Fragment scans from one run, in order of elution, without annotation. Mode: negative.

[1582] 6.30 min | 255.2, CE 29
166.1:0.93;
168.7:1.10;
170.7:3.44;
178.0:1.09;
182.1:2.09;
183.0:2.01;
193.1:3.85;
194.9:2.84;
196.9:1.30;
209.9:2.01;
211.1:9.94;
212.0:3.15;
222.2:2.36;
223.0:3.05;
224.2:0.80;
225.2:2.86;
227.3:2.49;
230.1:2.66;
234.6:3.00;
237.1:31.18;
238.1:5.36;
255.4:100.00

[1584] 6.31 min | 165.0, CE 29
59.7:10.11;
60.7:9.39;
71.1:8.23;
73.9:19.29;
74.8:17.96;
75.9:10.02;
83.7:15.20;
84.9:7.78;
86.8:23.56;
92.9:51.03;
99.9:22.02;
100.8:48.83;
101.9:26.98;
102.9:15.88;
105.8:7.72;
118.0:12.08;
120.2:9.83;
120.8:100.00;
121.9:12.30;
131.9:17.81;
132.9:85.74;
133.9:13.23;
135.8:36.18;
136.9:84.42;
146.2:8.84;
147.0:43.26;
149.0:53.61;
164.9:26.76

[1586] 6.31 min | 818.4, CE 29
670.8:4.06;
671.5:35.38;
697.6:94.92;
698.6:18.23;
741.5:12.55;
756.6:100.00

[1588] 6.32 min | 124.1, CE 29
59.8:8.02;
61.7:93.39;
68.7:5.21;
79.7:78.84;
90.8:17.98;
91.9:2.65;
92.8:4.58;
96.9:12.51;
103.9:6.64;
104.8:16.06;
105.8:7.60;
123.8:100.00

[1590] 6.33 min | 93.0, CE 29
58.9:0.21;
60.8:1.19;
61.9:0.18;
73.0:0.16;
92.7:100.00

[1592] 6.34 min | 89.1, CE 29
87.8:8.87;
88.7:100.00

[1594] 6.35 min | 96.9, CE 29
52.8:2.97;
78.9:0.08;
96.6:100.00

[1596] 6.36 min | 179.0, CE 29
86.7:10.57;
88.7:39.21;
100.8:3.41;
105.9:4.18;
106.7:4.93;
112.8:13.65;
116.9:2.64;
118.9:28.66;
124.9:3.05;
130.8:8.98;
134.0:16.64;
134.9:29.05;
135.9:2.13;
140.8:3.04;
142.8:50.10;
146.1:3.07;
148.8:17.25;
149.9:4.42;
158.9:4.64;
160.0:3.85;
161.0:100.00;
178.9:7.75

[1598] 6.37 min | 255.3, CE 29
75.9:1.76;
98.8:2.90;
101.0:3.44;
127.9:1.68;
150.1:3.15;
164.6:2.08;
166.9:1.80;
171.0:2.50;
171.9:2.88;
172.8:1.32;
178.1:2.63;
181.3:2.92;
194.0:6.32;
195.0:9.11;
209.6:4.29;
211.1:18.74;
211.9:3.75;
212.8:3.24;
223.0:2.18;
224.3:4.20;
227.0:5.61;
234.5:10.79;
235.8:17.16;
237.0:54.47;
239.1:1.58;
241.0:2.65;
242.0:2.63;
255.2:100.00

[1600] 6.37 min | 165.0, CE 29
58.5:5.21;
59.8:7.06;
60.8:11.96;
74.0:24.17;
74.8:19.40;
75.8:8.28;
83.9:7.62;
86.9:19.92;
91.9:8.65;
92.9:31.35;
99.9:15.92;
100.9:34.13;
101.9:24.89;
102.8:16.94;
117.9:7.24;
118.9:7.13;
119.8:14.12;
120.9:57.23;
121.9:7.95;
131.8:16.93;
132.9:62.84;
133.9:9.36;
135.7:36.13;
136.9:100.00;
147.0:36.16;
148.9:47.97;
149.9:7.89;
164.9:40.41

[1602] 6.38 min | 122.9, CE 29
58.7:1.78;
59.9:2.43;
77.8:6.06;
79.8:2.12;
90.8:6.50;
92.9:1.28;
94.9:1.37;
103.8:3.80;
104.8:4.20;
122.8:100.00

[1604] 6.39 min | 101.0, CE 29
56.8:1.69;
72.8:1.06;
74.0:0.03;
81.8:1.54;
82.9:0.71;
100.7:100.00

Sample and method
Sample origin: Nicotiana tabacum
This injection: strain: White Burley; method: LC-MS negative ion mode, Thermo LTQ; material: leaf
Study: M-CMV infected Nicotiana tabacum
Accession: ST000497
